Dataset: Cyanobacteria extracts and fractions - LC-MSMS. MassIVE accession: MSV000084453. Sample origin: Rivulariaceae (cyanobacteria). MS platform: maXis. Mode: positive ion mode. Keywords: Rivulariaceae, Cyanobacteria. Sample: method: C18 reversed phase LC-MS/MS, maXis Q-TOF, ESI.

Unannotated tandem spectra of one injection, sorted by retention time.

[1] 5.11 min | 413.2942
145.0349 999
116.0045 278
329.1974 202
84.0460 115
115.0566 110
130.0220 105
84.0098 72
121.0724 68
339.1798 68
411.3549 67

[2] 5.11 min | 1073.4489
1073.4502 999
625.2427 75
539.2067 53
711.2856 51
453.2894 48
557.2145 43
453.1667 41
471.1782 34
643.2570 33
883.3603 32

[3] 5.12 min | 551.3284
551.3286 999
431.2815 44
548.3206 32
548.8192 29
507.2458 20
133.0594 16
549.3235 14
525.2876 11
89.0270 10
177.0896 8

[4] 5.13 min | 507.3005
507.3007 999
504.2935 38
429.3145 33
504.7939 28
339.2839 22
89.0272 17
133.0580 16
147.0542 12
505.2914 12
236.1335 11

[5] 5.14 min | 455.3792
453.2893 999
129.0742 981
455.3777 519
366.2524 395
116.0410 311
236.1322 291
147.0871 163
406.3253 152
435.2751 131
84.0467 130

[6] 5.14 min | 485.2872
485.2870 999
313.2626 258
419.1734 151
401.1637 99
314.2657 97
423.2058 93
395.2679 74
437.1816 65
454.6608 53
365.1392 48

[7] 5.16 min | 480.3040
339.2790 999
340.2819 312
308.2837 163
154.9859 81
313.2644 55
309.2852 42
172.9984 36
109.0699 34
149.1060 33
265.2373 33

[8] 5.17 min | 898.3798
898.3785 999
870.3856 846
871.3887 482
541.2550 408
427.1741 319
773.3279 219
172.0887 215
872.3915 205
569.2558 160
428.1780 106

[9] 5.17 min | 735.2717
569.2746 999
735.2770 703
570.2776 290
648.2613 277
551.2676 213
613.2707 168
597.2757 142
649.2589 141
526.2505 129
417.2165 124

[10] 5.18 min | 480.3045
339.2793 999
340.2835 239
308.2831 189
154.9863 71
309.2874 64
135.0914 46
109.0718 32
265.2343 30
95.0535 29
247.2291 28

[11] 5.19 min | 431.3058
115.0568 999
145.0353 707
116.0409 314
280.2497 265
106.0187 253
70.0281 214
371.1540 196
158.0575 177
251.2219 172
163.0466 129

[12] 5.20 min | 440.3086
438.3689 999
266.2690 604
284.2802 213
267.2742 165
130.0568 118
285.2874 75
109.0694 68
438.2909 68
154.9872 65
268.2771 64

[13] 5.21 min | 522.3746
522.3757 999
184.0518 175
236.1320 140
144.0763 41
104.0759 34
237.1364 22
100.0808 21
504.3572 18
505.3659 11
124.9725 10

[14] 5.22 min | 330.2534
304.2627 999
305.2655 820
306.2711 270
97.0687 131
107.0561 131
328.2680 112
327.7689 99
69.0324 92
83.0519 78
93.0378 74

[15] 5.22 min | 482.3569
393.2898 999
104.0760 650
184.0517 545
482.3569 372
377.2943 248
394.2924 229
124.9715 126
480.3621 100
86.0630 57
378.2975 49

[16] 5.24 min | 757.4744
757.4744 999
277.0877 6

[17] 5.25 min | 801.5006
801.5013 999
399.2080 5

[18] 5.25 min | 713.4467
713.4473 999

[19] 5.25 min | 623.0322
623.0320 999
540.0039 891
477.9846 304
558.0146 265
475.9892 182
393.9628 167
455.9826 153
415.9682 127
413.9696 125
541.0077 97

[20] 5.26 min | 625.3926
625.3928 999
622.0289 375
623.0320 97
540.0043 49
477.9858 19
558.0153 16
393.9636 14
475.9884 12
455.9832 11
541.0078 10

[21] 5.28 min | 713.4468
713.4474 999
593.2408 10
710.1714 5

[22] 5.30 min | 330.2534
304.2637 999
305.2657 835
135.0891 449
121.0723 423
76.0039 305
83.0510 273
107.0548 252
97.0693 207
93.0373 192
109.0712 186

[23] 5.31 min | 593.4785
207.1295 999
190.1021 713
361.3491 304
593.4780 192
208.1333 126
191.1054 116
387.3305 109
362.3530 101
191.1591 90
273.2422 78

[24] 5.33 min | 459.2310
399.2061 999
339.1831 676
311.1863 598
400.2097 288
456.2662 164
340.1853 155
456.7666 146
321.1700 135
312.1897 129
161.1083 82

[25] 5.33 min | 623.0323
623.0331 999
540.0035 849
477.9859 299
558.0165 234
475.9897 166
393.9633 164
455.9838 156
415.9662 122
331.9433 118
413.9696 110

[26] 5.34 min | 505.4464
126.0032 999
505.4491 233
313.2624 165
503.3541 102
433.1897 75
127.0068 53
111.9846 53
415.1732 36
266.1476 36
314.2679 32

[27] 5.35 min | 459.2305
399.2071 999
339.1821 936
311.1860 718
400.2101 261
340.1869 240
312.1889 186
321.1706 145
401.2137 55
175.1248 49
456.2652 49

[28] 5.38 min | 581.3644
581.3649 999
539.2635 124
540.2675 44
154.9861 30
341.2939 21
184.0538 13
503.2418 12
105.0395 11
565.2460 10
495.2628 8

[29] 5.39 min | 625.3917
622.0289 999
623.0310 238
625.3927 176
540.0042 123
622.3926 86
462.3153 64
477.9854 50
558.0155 44
623.3967 37
475.9889 34

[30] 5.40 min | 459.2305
339.1825 999
311.1859 628
399.2068 616
340.1872 228
433.1872 193
321.1718 181
400.2108 173
312.1892 151
451.1976 142
381.1946 51

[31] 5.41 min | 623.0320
623.0316 999
540.0037 824
477.9851 303
558.0137 283
475.9895 191
455.9829 163
393.9633 155
331.9431 114
415.9663 102
541.0065 99

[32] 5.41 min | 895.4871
399.2069 999
459.2300 350
339.1828 317
400.2104 248
460.2330 97
340.1860 78
311.1869 66
401.2129 36
321.1722 32
381.1948 25

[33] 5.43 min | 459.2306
339.1826 999
311.1866 598
399.2065 510
340.1852 240
321.1722 163
400.2100 154
433.1888 132
312.1903 126
451.1957 79
161.1085 57

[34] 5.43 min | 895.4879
399.2072 999
339.1826 376
459.2307 317
400.2105 251
340.1862 97
460.2337 93
311.1873 80
401.2125 41
321.1713 38
381.1956 27

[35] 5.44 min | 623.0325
623.0319 999
540.0047 888
477.9848 321
558.0165 260
393.9625 178
475.9891 163
455.9825 154
413.9702 119
415.9667 104
541.0062 88

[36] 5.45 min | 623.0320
623.0320 999
540.0038 845
477.9860 315
558.0159 285
393.9630 183
475.9880 173
455.9824 168
413.9702 117
415.9666 117
541.0059 103

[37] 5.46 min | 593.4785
207.1303 999
190.1021 699
361.3484 493
208.1334 132
362.3512 126
593.4791 125
191.1056 114
321.2187 91
184.0518 76
233.1116 68

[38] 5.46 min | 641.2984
638.3964 999
641.2976 547
539.2631 515
623.2897 489
639.3973 301
538.2540 291
533.2521 222
536.2403 206
624.2916 199
540.2661 197

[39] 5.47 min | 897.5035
897.5022 999
399.2076 54
893.5855 32
496.3596 31
894.5994 30
400.2107 27
872.3982 27
482.1866 26
895.5937 26
339.1809 20

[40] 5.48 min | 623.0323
623.0322 999
540.0040 783
477.9859 266
558.0159 238
393.9637 172
475.9885 168
455.9827 141
413.9702 102
541.0065 95
415.9662 93

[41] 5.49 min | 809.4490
809.4496 999
184.0504 53
807.5500 47
291.2209 44
496.3600 42
806.5579 42
203.0831 36
341.2005 33
401.2205 24
464.2111 24

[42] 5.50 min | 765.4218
765.4234 999
763.1821 37
131.0412 28
763.4420 26
415.3488 24
133.0594 23
184.0488 23
762.4861 22
89.0261 22
569.2744 20

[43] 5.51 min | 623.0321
623.0312 999
540.0047 849
477.9858 321
558.0149 277
475.9883 181
393.9635 181
455.9825 151
415.9671 119
413.9701 107
331.9449 102

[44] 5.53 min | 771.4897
771.4901 999
769.4731 26

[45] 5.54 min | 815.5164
815.5173 999
813.4980 15

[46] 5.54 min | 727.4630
727.4633 999
725.4467 27

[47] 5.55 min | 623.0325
623.0327 999
540.0041 872
581.3120 630
538.2562 403
477.9851 331
558.0151 257
582.3162 203
475.9905 198
579.2958 185
393.9635 177

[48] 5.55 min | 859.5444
859.5441 999
411.0858 10

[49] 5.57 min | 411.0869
411.0873 999
224.0175 111
225.0257 84
223.0204 81
227.0227 69
301.0485 41
232.0278 40
315.0310 39
233.0219 39
223.0472 30

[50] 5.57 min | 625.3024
622.0291 999
625.3022 354
623.0315 261
581.3118 120
540.0038 115
538.2542 83
477.9841 49
582.3138 45
558.0158 38
579.2958 31

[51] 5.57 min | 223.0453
208.9923 999
190.9804 811
207.0128 785
209.9931 141
208.0134 109
192.9769 106
191.9809 104
210.9895 104
169.0119 79
150.9987 78

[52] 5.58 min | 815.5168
815.5170 999

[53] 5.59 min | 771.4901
771.4905 999

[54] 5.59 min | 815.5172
815.5176 999

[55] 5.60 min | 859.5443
859.5443 999

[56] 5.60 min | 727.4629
727.4634 999

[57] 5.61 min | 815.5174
815.5176 999

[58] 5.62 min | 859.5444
859.5447 999

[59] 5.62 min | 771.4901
771.4905 999

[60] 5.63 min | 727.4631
727.4634 999
